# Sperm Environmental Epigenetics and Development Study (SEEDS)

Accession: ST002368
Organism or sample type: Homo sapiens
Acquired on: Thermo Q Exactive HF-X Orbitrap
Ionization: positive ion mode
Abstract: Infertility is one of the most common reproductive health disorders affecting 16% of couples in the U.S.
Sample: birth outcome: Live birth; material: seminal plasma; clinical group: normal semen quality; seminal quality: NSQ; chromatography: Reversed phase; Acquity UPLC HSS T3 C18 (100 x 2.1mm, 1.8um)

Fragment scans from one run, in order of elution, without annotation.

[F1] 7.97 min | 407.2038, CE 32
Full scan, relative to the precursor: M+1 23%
(407.2034 100%)
(396.2570 1%)
(389.1930 3%)
(384.6736 3%)
(328.1348 3%)
(159.0918 3%)
(120.0807 2%)
(118.0859 1%)
(112.0869 1%)
(110.0708 3%)
(86.0954 2%)
(84.0810 1%)
(84.0444 2%)
(72.0803 3%)
(70.0651 2%)

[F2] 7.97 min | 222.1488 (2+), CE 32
(227.0224 9%)
(225.0429 100%)
(213.1429 9%)
(207.0326 7%)
(198.5741 5%)
(84.0808 10%)
(84.0443 7%)
(81.0700 3%)

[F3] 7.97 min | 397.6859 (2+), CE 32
(637.2820 18%)
(620.2707 7%)
(619.2770 10%)
(611.2719 8%)
(554.2534 15%)
(537.2247 8%)
(498.1967 9%)
(491.2196 8%)
(441.1677 11%)
(375.6899 39%)
(374.6841 9%)
(367.1801 16%)
(319.1517 17%)
(213.1251 12%)
(197.1281 13%)
(169.1337 12%)
(156.1014 23%)
(132.1020 24%)
(112.1120 12%)
(101.0711 11%)
(86.0964 100%)
(84.0441 23%)

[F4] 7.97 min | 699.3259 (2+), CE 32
(1141.5648 12%)
(990.4907 9%)
(917.9513 9%)
(917.4517 23%)
(916.9507 28%)
(916.4547 9%)
(699.3342 11%)
(692.6877 9%)
(692.3793 10%)
(677.8309 46%)
(677.3320 100%)
(662.3301 9%)
(261.1598 12%)
(234.1684 14%)
(233.1648 36%)
(213.0979 41%)
(159.0921 8%)
(136.0758 12%)
(121.0843 11%)
(120.0809 55%)
(110.0714 86%)
(101.0709 11%)

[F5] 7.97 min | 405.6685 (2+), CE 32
(387.1773 7%)
(384.1782 25%)
(383.6743 100%)
(327.6335 20%)
(327.1317 99%)
(318.6205 24%)
(318.1234 7%)
(304.6225 31%)
(304.1296 11%)
(254.0969 6%)
(240.5974 10%)
(240.0995 23%)
(231.0947 9%)
(225.5933 6%)
(225.0946 27%)
(120.0814 11%)
(102.0550 6%)
(101.0709 7%)
(86.0966 30%)
(84.0443 7%)
(72.0809 8%)
(70.0652 8%)

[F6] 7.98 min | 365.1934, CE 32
(365.1942 100%)
(336.9304 26%)
(318.9175 10%)
(218.8683 16%)
(202.8732 8%)
(110.0704 16%)
(84.0806 14%)
(72.0809 10%)

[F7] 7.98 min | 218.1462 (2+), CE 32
(418.2555 7%)
(372.2510 12%)
(258.1484 9%)
(218.1481 46%)
(209.1398 26%)
(205.0108 32%)
(195.6449 22%)
(195.1436 100%)
(188.1356 13%)
(187.1450 7%)
(187.0015 11%)
(161.0943 10%)
(152.0894 21%)
(138.5937 8%)
(138.0916 68%)
(131.0844 12%)
(129.0701 7%)
(118.0753 17%)
(99.0801 13%)
(84.0810 34%)
(81.0333 8%)
(71.0853 13%)

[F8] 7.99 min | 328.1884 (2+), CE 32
(328.1887 100%)
(319.6854 6%)
(319.1831 17%)
(306.1891 3%)
(305.6873 24%)
(305.1858 71%)
(296.6791 13%)
(296.1808 31%)
(282.6850 9%)
(282.1835 24%)
(273.6773 14%)
(273.1777 38%)
(264.6702 4%)
(264.1720 11%)
(255.1676 5%)
(250.1723 3%)
(156.0767 3%)
(131.0494 4%)
(110.0714 19%)
(107.0496 3%)
(105.0696 3%)
(103.0544 5%)

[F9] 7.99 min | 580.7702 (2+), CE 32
(851.4188 9%)
(850.4145 25%)
(822.4196 11%)
(684.2614 9%)
(641.2844 11%)
(640.2798 47%)
(623.2535 6%)
(612.2827 7%)
(549.7698 7%)
(526.2384 9%)
(411.7144 11%)
(369.1711 15%)
(320.6427 8%)
(267.1336 20%)
(249.1243 12%)
(136.0749 8%)
(129.1019 7%)
(121.0843 9%)
(120.0810 100%)
(110.0717 8%)
(86.0964 16%)
(84.0445 7%)

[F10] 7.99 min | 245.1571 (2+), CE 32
(260.2016 15%)
(236.6547 22%)
(236.1516 100%)
(227.1463 19%)
(218.8678 10%)
(217.9545 12%)
(215.1300 8%)
(214.1572 15%)
(206.1237 10%)
(194.1229 19%)
(183.9122 20%)
(175.1187 16%)
(165.1021 9%)
(152.0940 10%)
(145.0873 9%)
(120.0808 34%)
(114.1026 29%)
(113.0344 12%)
(112.0869 10%)
(87.0788 11%)
(81.0699 20%)
(70.0652 40%)

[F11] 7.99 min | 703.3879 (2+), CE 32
(703.3865 100%)
(694.8696 4%)
(688.3672 6%)
(688.0324 5%)
(647.3336 4%)
(630.3475 4%)
(419.2271 4%)
(276.1344 20%)
(259.1060 5%)
(240.1349 4%)
(234.1078 8%)
(186.1222 7%)
(185.1654 4%)
(165.1020 15%)
(147.0767 6%)
(136.0761 5%)
(130.0499 5%)
(129.1024 32%)
(120.0809 40%)
(112.1116 4%)
(110.0715 19%)
(101.0710 6%)

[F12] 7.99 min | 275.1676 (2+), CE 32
(515.2689 9%)
(436.2881 9%)
(435.2843 34%)
(390.2700 15%)
(389.2822 18%)
(306.2055 8%)
(266.1726 9%)
(260.8971 21%)
(246.1528 15%)
(245.6490 48%)
(237.1464 19%)
(236.6436 100%)
(226.1337 14%)
(223.1464 15%)
(222.6462 71%)
(214.1442 18%)
(213.6416 88%)
(212.1344 22%)
(199.6440 25%)
(195.1443 11%)
(186.1385 11%)
(87.0552 35%)

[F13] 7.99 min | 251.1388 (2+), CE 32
(251.1374 100%)
(242.1322 19%)
(236.9919 25%)
(228.6380 12%)
(228.1369 49%)
(221.1295 8%)
(219.1330 7%)
(218.9807 22%)
(206.9807 30%)
(205.1342 8%)
(194.0880 11%)
(188.9691 19%)
(185.0824 8%)
(171.5867 7%)
(171.0856 22%)
(156.0776 11%)
(152.0768 7%)
(151.0692 11%)
(148.0817 14%)
(129.0721 7%)
(110.0714 20%)
(81.0337 6%)

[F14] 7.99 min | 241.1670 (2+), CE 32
(353.2405 40%)
(335.2344 23%)
(243.0212 18%)
(232.1621 22%)
(229.0017 45%)
(227.9380 34%)
(227.0264 37%)
(226.9198 15%)
(224.1652 19%)
(223.1590 45%)
(210.6689 17%)
(210.1670 95%)
(209.1568 43%)
(201.9229 29%)
(201.1621 16%)
(183.9125 100%)
(111.0807 19%)
(105.0336 71%)
(93.0698 20%)
(84.0806 30%)
(83.0850 13%)
(81.0699 18%)

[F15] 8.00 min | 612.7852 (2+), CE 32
(903.3896 14%)
(816.3628 14%)
(672.3060 11%)
(501.2293 42%)
(500.7281 100%)
(492.2225 10%)
(491.7212 19%)
(457.2100 8%)
(310.1510 36%)
(292.1398 15%)
(235.1187 17%)
(224.1036 8%)
(223.0814 10%)
(213.0981 38%)
(197.1287 8%)
(185.0920 15%)
(166.0612 7%)
(157.0973 22%)
(129.1022 11%)
(120.0809 17%)
(110.0715 35%)
(86.0965 17%)

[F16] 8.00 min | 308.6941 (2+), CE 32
(447.3225 12%)
(336.2531 13%)
(308.6941 23%)
(300.1909 33%)
(299.6887 100%)
(285.6963 12%)
(277.1817 12%)
(276.6874 37%)
(262.8932 38%)
(262.1809 12%)
(236.8818 13%)
(218.8712 28%)
(208.8839 32%)
(190.8740 21%)
(176.0403 17%)
(170.2895 10%)
(156.0785 17%)
(152.0569 75%)
(120.0814 12%)
(110.0724 23%)
(108.1122 12%)
(84.0812 28%)

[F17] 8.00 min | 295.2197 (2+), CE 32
(351.1978 16%)
(285.1453 18%)
(281.9124 44%)
(268.9049 62%)
(262.8921 23%)
(254.8882 36%)
(250.8929 84%)
(248.9058 22%)
(236.8778 100%)
(226.8939 16%)
(225.8847 15%)
(218.8673 23%)
(208.8832 65%)
(203.2232 36%)
(201.8675 22%)
(195.8766 19%)
(190.8737 41%)
(177.8627 20%)
(158.9655 14%)
(129.1387 81%)
(112.1119 65%)
(84.0809 38%)

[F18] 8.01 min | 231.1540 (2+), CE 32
(222.6479 20%)
(222.1491 100%)
(217.0756 16%)
(217.0309 20%)
(213.6451 14%)
(213.1444 47%)
(200.1514 11%)
(199.0236 10%)
(192.1201 18%)
(180.1196 12%)
(173.1135 11%)
(161.0491 24%)
(143.0380 10%)
(131.0849 18%)
(130.0866 9%)
(129.1020 9%)
(129.0229 10%)
(109.0650 17%)
(86.0963 12%)
(84.9600 30%)
(84.0809 68%)
(81.0698 22%)

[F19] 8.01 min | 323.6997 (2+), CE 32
(472.2795 5%)
(323.6999 22%)
(317.2111 3%)
(315.1966 29%)
(314.6947 100%)
(312.1777 19%)
(306.1908 5%)
(305.6875 7%)
(299.2017 5%)
(285.1707 4%)
(185.0964 3%)
(175.1191 20%)
(158.0930 3%)
(157.1082 4%)
(156.5930 11%)
(156.0771 9%)
(133.5903 5%)
(112.0872 8%)
(110.0715 12%)
(70.0652 12%)
(60.0561 6%)

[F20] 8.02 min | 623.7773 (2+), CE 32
(937.4218 14%)
(909.4141 22%)
(790.3871 14%)
(760.4255 14%)
(755.0858 26%)
(754.7520 27%)
(754.4195 39%)
(754.0909 25%)
(748.7543 14%)
(717.4025 15%)
(511.7190 31%)
(213.1597 21%)
(197.1310 14%)
(185.1647 61%)
(185.0935 17%)
(140.0703 17%)
(129.1025 29%)
(120.0810 33%)
(110.0713 61%)
(102.0553 23%)
(101.0710 23%)
(86.0965 100%)

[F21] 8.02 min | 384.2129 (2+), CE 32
(396.0460 26%)
(384.2167 100%)
(375.6990 25%)
(375.2104 54%)
(374.6964 34%)
(349.4134 22%)
(327.1364 24%)
(285.1280 37%)
(282.1794 30%)
(257.1313 48%)
(256.1345 30%)
(243.1024 48%)
(225.0934 24%)
(207.2483 22%)
(175.1202 77%)
(141.0117 25%)
(84.0440 37%)
(81.0709 24%)
(72.0812 68%)

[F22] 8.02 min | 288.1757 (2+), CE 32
(543.6263 17%)
(461.3051 32%)
(442.7958 20%)
(415.2959 34%)
(288.1769 30%)
(242.9334 19%)
(235.6542 25%)
(227.1532 34%)
(226.6477 100%)
(218.1417 18%)
(217.6446 69%)
(209.1322 30%)
(178.2414 18%)
(100.9342 17%)
(87.0563 27%)
(84.0807 27%)
(70.3388 19%)
(55.0544 19%)

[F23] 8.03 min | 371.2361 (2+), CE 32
(463.3228 27%)
(373.3142 20%)
(365.5099 26%)
(326.3599 21%)
(310.6760 21%)
(304.6817 45%)
(304.1783 100%)
(281.1758 33%)
(147.1132 34%)
(123.0425 40%)
(84.0808 66%)
(84.0054 17%)
(55.0547 18%)

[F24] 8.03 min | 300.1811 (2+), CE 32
(302.0586 76%)
(291.1758 60%)
(286.0249 22%)
(285.8614 35%)
(284.0412 24%)
(282.0528 52%)
(277.1766 34%)
(268.6677 26%)
(268.1731 35%)
(254.8468 25%)
(232.7768 28%)
(211.1330 91%)
(184.7564 21%)
(149.7822 20%)
(141.0906 100%)
(137.0457 86%)
(100.9347 24%)
(84.0809 44%)
(56.8807 18%)

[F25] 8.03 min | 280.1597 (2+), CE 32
(396.7128 25%)
(357.6213 23%)
(299.0623 100%)
(271.1529 56%)
(248.9036 31%)
(221.0196 76%)
(150.0265 29%)
(110.0719 21%)
(108.7514 19%)
(104.1068 58%)
(84.9606 24%)
(60.0448 40%)

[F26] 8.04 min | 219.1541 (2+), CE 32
(260.1637 10%)
(219.1528 19%)
(210.6494 9%)
(210.1487 44%)
(205.0116 25%)
(201.1438 14%)
(196.1515 8%)
(187.0016 11%)
(159.0808 9%)
(153.5988 9%)
(153.0970 62%)
(147.1161 13%)
(139.6004 13%)
(139.0993 100%)
(133.1003 11%)
(131.0851 28%)
(130.0865 16%)
(129.1025 11%)
(99.0803 9%)
(91.0546 8%)
(84.0809 34%)
(71.0857 12%)

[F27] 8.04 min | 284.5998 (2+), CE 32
(284.5994 23%)
(263.1059 12%)
(262.6054 63%)
(253.5991 25%)
(240.1044 24%)
(239.6026 100%)
(230.5994 10%)
(225.6062 13%)
(197.0800 9%)
(189.5761 28%)
(184.0862 8%)
(180.5711 13%)
(176.0692 15%)
(167.0653 19%)
(157.0621 6%)
(148.0596 7%)
(134.5528 11%)
(123.0407 8%)
(102.0557 10%)
(97.0765 7%)
(84.0445 21%)
(72.0808 41%)

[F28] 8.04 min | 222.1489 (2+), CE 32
(227.0229 10%)
(225.0430 100%)
(213.6465 3%)
(213.1430 7%)
(207.0324 7%)
(161.9620 3%)
(84.0809 8%)
(81.0708 3%)

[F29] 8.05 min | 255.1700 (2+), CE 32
(337.2581 52%)
(278.2105 67%)
(246.1662 28%)
(241.0368 48%)
(240.9351 57%)
(237.1594 46%)
(227.0203 21%)
(225.0421 36%)
(224.1665 19%)
(211.0273 23%)
(205.9206 18%)
(196.9214 19%)
(159.0131 54%)
(139.0732 20%)
(129.0909 28%)
(114.1030 100%)
(111.0802 32%)
(93.0703 30%)
(84.9591 25%)
(83.0854 33%)
(72.0807 20%)
(67.0540 20%)

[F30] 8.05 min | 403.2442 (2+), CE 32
(560.7549 3%)
(531.3232 7%)
(446.3011 19%)
(428.2886 5%)
(411.2690 4%)
(403.2480 100%)
(376.7208 6%)
(362.7186 4%)
(316.1830 4%)
(277.1057 7%)
(240.1361 3%)
(147.1131 4%)
(130.0870 7%)
(129.1022 24%)
(110.0714 16%)
(90.2868 3%)
(84.0809 45%)
(84.0446 7%)

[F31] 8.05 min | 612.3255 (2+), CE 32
(824.4875 15%)
(823.4854 30%)
(806.4532 18%)
(695.4130 21%)
(612.3198 100%)
(603.3219 12%)
(597.9829 12%)
(500.7224 41%)
(381.1711 16%)
(355.1623 38%)
(337.1510 13%)
(213.0984 14%)
(201.1248 12%)
(185.0947 13%)
(136.0759 24%)
(129.1023 71%)
(120.0809 60%)
(116.0714 25%)
(110.0715 100%)
(102.0550 21%)
(101.0710 18%)
(86.0966 68%)

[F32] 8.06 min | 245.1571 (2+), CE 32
(260.2003 19%)
(245.1562 12%)
(236.6540 25%)
(236.1521 100%)
(227.1474 15%)
(215.1273 9%)
(214.1586 13%)
(207.1317 8%)
(194.1238 18%)
(185.1208 8%)
(183.9133 14%)
(175.1196 16%)
(165.1015 12%)
(158.0958 8%)
(145.0873 8%)
(120.0810 12%)
(114.1031 29%)
(112.0874 13%)
(109.0642 8%)
(87.0795 11%)
(81.0699 24%)
(70.0653 26%)

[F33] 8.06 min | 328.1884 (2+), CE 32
(305.1844 100%)
(304.6792 81%)
(302.7955 39%)
(296.1823 76%)
(295.6766 43%)
(282.1843 34%)
(273.6759 28%)
(272.6736 43%)
(215.6332 31%)
(125.0964 54%)
(120.8987 25%)
(110.0721 41%)
(98.9842 30%)
(85.0290 41%)
(83.5299 25%)
(72.9195 27%)
(50.2193 23%)
(50.2140 23%)

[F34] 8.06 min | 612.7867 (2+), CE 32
(823.4802 13%)
(606.2961 11%)
(598.6463 15%)
(580.3044 10%)
(500.7247 17%)
(467.9134 17%)
(381.1672 10%)
(355.1641 11%)
(310.1540 11%)
(302.8062 9%)
(267.1118 9%)
(226.1190 9%)
(196.0947 9%)
(147.0785 10%)
(136.0755 24%)
(130.0506 12%)
(129.1023 60%)
(120.0808 45%)
(110.0712 100%)
(102.0552 10%)
(101.0706 18%)
(86.0965 67%)

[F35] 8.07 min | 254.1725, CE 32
(254.1733 100%)
(240.9397 6%)
(99.0814 2%)
(81.0697 2%)
(64.0495 2%)

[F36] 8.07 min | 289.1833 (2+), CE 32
(463.3050 37%)
(302.7850 49%)
(242.9286 60%)
(227.6560 97%)
(220.9441 38%)
(218.6499 100%)
(210.1395 64%)
(200.1560 36%)
(167.2749 36%)
(112.8968 34%)
(87.0557 39%)
(84.0807 60%)
(81.0696 59%)
(77.7120 36%)
(55.1451 32%)

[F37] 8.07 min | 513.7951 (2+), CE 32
(595.3446 6%)
(577.3331 3%)
(545.3295 6%)
(513.7957 100%)
(432.2447 6%)
(398.1960 11%)
(333.1770 7%)
(315.1660 10%)
(240.1342 12%)
(204.1343 26%)
(197.1289 12%)
(186.1240 6%)
(147.1129 9%)
(130.0865 11%)
(129.1023 55%)
(129.0663 5%)
(108.0813 3%)
(102.0550 11%)
(86.0965 9%)
(84.0808 35%)
(84.0445 7%)
(72.0809 3%)

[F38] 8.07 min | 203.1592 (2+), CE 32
(370.2737 8%)
(316.2287 4%)
(315.2424 3%)
(256.1679 5%)
(194.6557 21%)
(194.1544 99%)
(188.9981 15%)
(185.1494 18%)
(185.0048 5%)
(180.1573 4%)
(170.9919 6%)
(152.1258 4%)
(137.6038 6%)
(137.1014 34%)
(129.1388 100%)
(128.0968 7%)
(112.1121 51%)
(95.0850 4%)
(84.9602 12%)
(72.0809 18%)
(71.0856 4%)
(55.0545 7%)

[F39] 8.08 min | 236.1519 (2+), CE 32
(236.1524 100%)
(227.6491 11%)
(227.1459 31%)
(223.0635 89%)
(222.9770 15%)
(214.1589 9%)
(207.0700 12%)
(206.9814 9%)
(194.1223 15%)
(192.9656 8%)
(189.0884 84%)
(186.1293 9%)
(182.8209 8%)
(175.1182 10%)
(165.1008 15%)
(145.0853 11%)
(123.0413 12%)
(114.1024 23%)
(112.0871 10%)
(87.0789 11%)
(81.0697 12%)
(70.0657 17%)

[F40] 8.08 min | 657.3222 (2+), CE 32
(769.3562 9%)
(648.8185 22%)
(648.3282 38%)
(490.2240 13%)
(426.2808 10%)
(384.2156 14%)
(381.1654 11%)
(274.0919 9%)
(249.0981 8%)
(204.0864 10%)
(201.1245 15%)
(195.0862 21%)
(168.0675 8%)
(147.0773 12%)
(138.0557 15%)
(136.0758 20%)
(130.0505 12%)
(129.1028 40%)
(120.0808 36%)
(110.0716 100%)
(102.0554 13%)
(101.0712 14%)

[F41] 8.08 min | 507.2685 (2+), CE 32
(760.3897 21%)
(666.8542 31%)
(666.3527 46%)
(609.3340 27%)
(552.3185 34%)
(551.8154 58%)
(501.2515 26%)
(500.9177 25%)
(500.5880 19%)
(483.2874 19%)
(468.5831 21%)
(468.2497 23%)
(465.3367 34%)
(444.5682 25%)
(425.7721 30%)
(419.3252 20%)
(187.0711 23%)
(159.0765 92%)
(141.0665 18%)
(110.0716 100%)
(88.0394 49%)
(72.0808 20%)

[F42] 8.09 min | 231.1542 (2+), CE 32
(302.7901 19%)
(248.1808 15%)
(235.0878 16%)
(222.1485 28%)
(217.9528 20%)
(217.0755 28%)
(217.0345 100%)
(213.1432 33%)
(203.0582 16%)
(203.0177 39%)
(199.0636 20%)
(199.0204 39%)
(198.9829 26%)
(185.0067 22%)
(183.9121 19%)
(171.0117 20%)
(170.9121 16%)
(153.0669 47%)
(86.0958 15%)
(84.9595 31%)
(84.0811 33%)
(81.0705 24%)

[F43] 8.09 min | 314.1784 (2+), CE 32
(426.2717 8%)
(317.2098 32%)
(305.6752 38%)
(305.1731 96%)
(301.0626 6%)
(300.0632 37%)
(299.2019 29%)
(296.1696 13%)
(293.1349 16%)
(282.0521 7%)
(281.1903 7%)
(276.1263 6%)
(275.1250 81%)
(258.1003 10%)
(247.1296 6%)
(202.1089 7%)
(185.0969 10%)
(157.0785 5%)
(156.0769 83%)
(147.0738 11%)
(110.0714 100%)
(91.0543 7%)

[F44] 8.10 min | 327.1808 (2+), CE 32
(332.2199 4%)
(327.1808 100%)
(318.6775 7%)
(318.1757 19%)
(305.1847 11%)
(304.6792 28%)
(304.1782 81%)
(295.6714 20%)
(295.1729 43%)
(286.1690 6%)
(282.1829 4%)
(281.6760 5%)
(281.1751 17%)
(272.6693 12%)
(272.1699 31%)
(263.1660 6%)
(131.0493 9%)
(110.0713 26%)
(109.0637 4%)
(107.0488 5%)
(103.0544 8%)
(91.0542 4%)

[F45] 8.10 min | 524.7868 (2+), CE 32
(1026.5833 3%)
(845.4370 2%)
(595.3460 2%)
(577.3321 2%)
(567.3050 6%)
(524.7869 100%)
(516.2802 3%)
(515.7828 5%)
(439.2186 2%)
(240.1334 6%)
(204.1356 4%)
(197.1292 4%)
(151.0841 3%)
(147.1155 2%)
(130.0867 3%)
(129.1023 24%)
(129.0669 3%)
(110.0714 7%)
(102.0543 6%)
(86.0960 6%)
(84.0808 14%)
(84.0441 5%)

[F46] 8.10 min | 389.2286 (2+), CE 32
(613.3541 3%)
(502.3308 11%)
(380.7123 6%)
(276.1327 13%)
(275.1044 4%)
(260.1955 13%)
(247.1071 10%)
(240.1366 13%)
(197.1281 3%)
(165.1022 20%)
(136.0759 6%)
(129.1026 39%)
(121.0842 7%)
(120.0809 100%)
(110.0711 4%)
(86.0963 12%)
(84.0811 13%)
(84.0440 4%)

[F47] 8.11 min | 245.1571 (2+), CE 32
(260.2012 21%)
(236.6523 17%)
(236.1520 100%)
(227.1467 24%)
(218.8693 9%)
(217.9551 19%)
(214.1587 16%)
(213.9597 14%)
(199.9442 13%)
(194.1240 19%)
(183.9112 32%)
(175.1194 10%)
(145.0880 12%)
(120.0812 27%)
(119.0707 12%)
(114.1033 29%)
(113.0351 12%)
(112.0875 10%)
(109.0654 12%)
(87.0792 9%)
(81.0699 25%)
(70.0653 40%)

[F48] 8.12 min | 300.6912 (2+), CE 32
(464.3224 8%)
(463.3167 33%)
(447.3242 3%)
(419.3054 3%)
(418.2965 16%)
(417.3112 6%)
(334.2373 5%)
(300.6913 100%)
(292.1845 12%)
(291.6858 6%)
(277.6888 4%)
(269.1837 4%)
(255.1788 4%)
(237.1600 4%)
(156.0771 6%)
(137.0455 8%)
(111.0746 4%)
(110.0714 90%)
(93.0450 4%)
(84.0807 4%)
(83.0607 6%)

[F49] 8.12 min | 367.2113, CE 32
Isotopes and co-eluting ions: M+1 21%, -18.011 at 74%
(349.2025 62%)
(331.1901 100%)
(313.1800 89%)
(295.1688 48%)
(277.1637 33%)
(199.1122 33%)
(187.1115 24%)
(185.0961 32%)
(169.1019 29%)
(159.1174 28%)
(157.1015 32%)
(147.0803 26%)
(145.1012 40%)
(131.0852 40%)
(123.0808 26%)
(119.0859 33%)
(105.0701 23%)
(95.0857 27%)
(93.0698 34%)
(91.0542 27%)
(81.0702 36%)
(79.0544 30%)

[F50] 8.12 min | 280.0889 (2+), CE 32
(448.1375 8%)
(402.0975 4%)
(356.0930 6%)
(350.1408 7%)
(331.0583 4%)
(303.0885 8%)
(289.5944 4%)
(289.0951 9%)
(286.0602 13%)
(280.0889 100%)
(275.1018 5%)
(268.0496 5%)
(247.1072 21%)
(231.0990 4%)
(224.5730 15%)
(221.0190 4%)
(206.0707 15%)
(188.0607 7%)
(136.0757 29%)
(107.0492 9%)
(86.0965 21%)
(84.0444 43%)

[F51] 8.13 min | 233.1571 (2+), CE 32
(349.2242 5%)
(233.1577 37%)
(224.6528 5%)
(224.1518 23%)
(215.1467 10%)
(210.1544 5%)
(201.0988 8%)
(201.0446 6%)
(176.1033 7%)
(175.1191 23%)
(167.6010 5%)
(167.0998 32%)
(153.6039 15%)
(153.1023 100%)
(131.0859 16%)
(130.0991 6%)
(114.1028 9%)
(112.0868 5%)
(99.0803 6%)
(91.0545 5%)
(71.0855 6%)
(70.0653 6%)

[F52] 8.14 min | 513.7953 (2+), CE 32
(496.2738 34%)
(468.2742 37%)
(398.1958 100%)
(362.2313 13%)
(352.1904 17%)
(350.2316 21%)
(272.1279 52%)
(271.1201 12%)
(258.1146 10%)
(234.1481 14%)
(226.1226 13%)
(224.1669 13%)
(204.1339 20%)
(129.1024 34%)
(128.5591 10%)
(121.0655 11%)
(110.0717 15%)
(108.0809 32%)
(107.0493 12%)
(86.0964 13%)
(84.0809 22%)
(81.0702 15%)

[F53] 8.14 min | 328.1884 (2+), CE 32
(445.3115 5%)
(336.2549 19%)
(328.1927 100%)
(319.1818 4%)
(305.6877 26%)
(305.1854 82%)
(304.6765 14%)
(296.1725 7%)
(295.6751 11%)
(282.6825 8%)
(282.1825 45%)
(281.6749 6%)
(273.1765 6%)
(272.6699 6%)
(165.0554 16%)
(147.0445 14%)
(125.0953 5%)
(123.0440 20%)
(119.0490 9%)
(110.0713 12%)
(107.0488 7%)
(85.0285 5%)

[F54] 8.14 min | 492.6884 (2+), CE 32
(687.2513 10%)
(686.2518 42%)
(580.6667 9%)
(580.3411 13%)
(482.1653 20%)
(457.1805 11%)
(367.1360 11%)
(349.1273 12%)
(271.1294 56%)
(253.0894 29%)
(227.1387 53%)
(209.1301 13%)
(201.1236 34%)
(188.0711 13%)
(166.0866 20%)
(159.0960 12%)
(156.1015 14%)
(156.0805 12%)
(112.1121 17%)
(110.0715 100%)
(88.0393 28%)
(86.0965 72%)

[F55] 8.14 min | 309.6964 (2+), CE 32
(472.2817 7%)
(426.2742 17%)
(317.2115 21%)
(309.6966 59%)
(301.1923 22%)
(300.6912 67%)
(299.2008 22%)
(292.1862 7%)
(291.6871 17%)
(284.1716 25%)
(281.1920 6%)
(280.0925 5%)
(266.1598 17%)
(248.1518 6%)
(208.8842 7%)
(185.0967 7%)
(156.0769 21%)
(147.1139 13%)
(130.0865 13%)
(129.1021 18%)
(110.0715 100%)
(84.0809 50%)

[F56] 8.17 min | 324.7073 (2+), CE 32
(446.2987 4%)
(324.7076 57%)
(316.2034 35%)
(315.7023 100%)
(312.1797 8%)
(307.1989 29%)
(306.6972 75%)
(301.7026 7%)
(294.1671 12%)
(293.1993 9%)
(292.7000 26%)
(278.1750 5%)
(175.1192 13%)
(159.1166 4%)
(156.5935 9%)
(156.0768 15%)
(147.5875 17%)
(133.5907 8%)
(112.0872 12%)
(110.0714 21%)
(70.0653 15%)
(60.0555 4%)

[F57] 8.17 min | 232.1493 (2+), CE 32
(232.1500 89%)
(223.1433 26%)
(209.6486 15%)
(209.1467 84%)
(202.1357 22%)
(200.1409 10%)
(183.9124 12%)
(175.1207 9%)
(175.0905 12%)
(166.0920 32%)
(152.5967 15%)
(152.0950 100%)
(145.0862 17%)
(133.0866 13%)
(132.0789 29%)
(130.0993 9%)
(114.1028 27%)
(112.0874 9%)
(99.0805 13%)
(81.0335 14%)
(71.0854 15%)
(70.0653 13%)

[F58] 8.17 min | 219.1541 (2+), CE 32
(219.1547 11%)
(210.6510 8%)
(210.1489 29%)
(205.0120 100%)
(201.1435 8%)
(201.0482 14%)
(191.0604 9%)
(190.9949 12%)
(187.0011 30%)
(175.0021 9%)
(173.0492 11%)
(173.0123 9%)
(161.0121 9%)
(153.0966 47%)
(147.1148 10%)
(139.6005 9%)
(139.0992 68%)
(131.0851 18%)
(130.0857 12%)
(99.0807 10%)
(84.0809 25%)
(71.0858 7%)

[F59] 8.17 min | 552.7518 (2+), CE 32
(833.4200 12%)
(732.3621 14%)
(713.8557 23%)
(713.3715 40%)
(712.8651 12%)
(704.3519 15%)
(603.3212 21%)
(545.9479 14%)
(522.2438 18%)
(521.7526 12%)
(228.0999 13%)
(205.0980 15%)
(202.1264 27%)
(201.1234 100%)
(188.0712 22%)
(156.1023 15%)
(129.1024 12%)
(110.0714 29%)
(88.0393 19%)
(86.0964 55%)
(84.0809 20%)
(84.0447 13%)

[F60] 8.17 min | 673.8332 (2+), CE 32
(878.4738 11%)
(765.3900 37%)
(681.3454 17%)
(667.3191 14%)
(666.3207 65%)
(649.2943 17%)
(583.2827 11%)
(582.2769 55%)
(503.2536 21%)
(470.1953 13%)
(469.1935 100%)
(441.1974 34%)
(389.2097 19%)
(356.1089 55%)
(243.1423 26%)
(227.0668 23%)
(226.1205 24%)
(147.0760 14%)
(136.0758 33%)
(130.0501 17%)
(129.1024 46%)
(102.0550 21%)
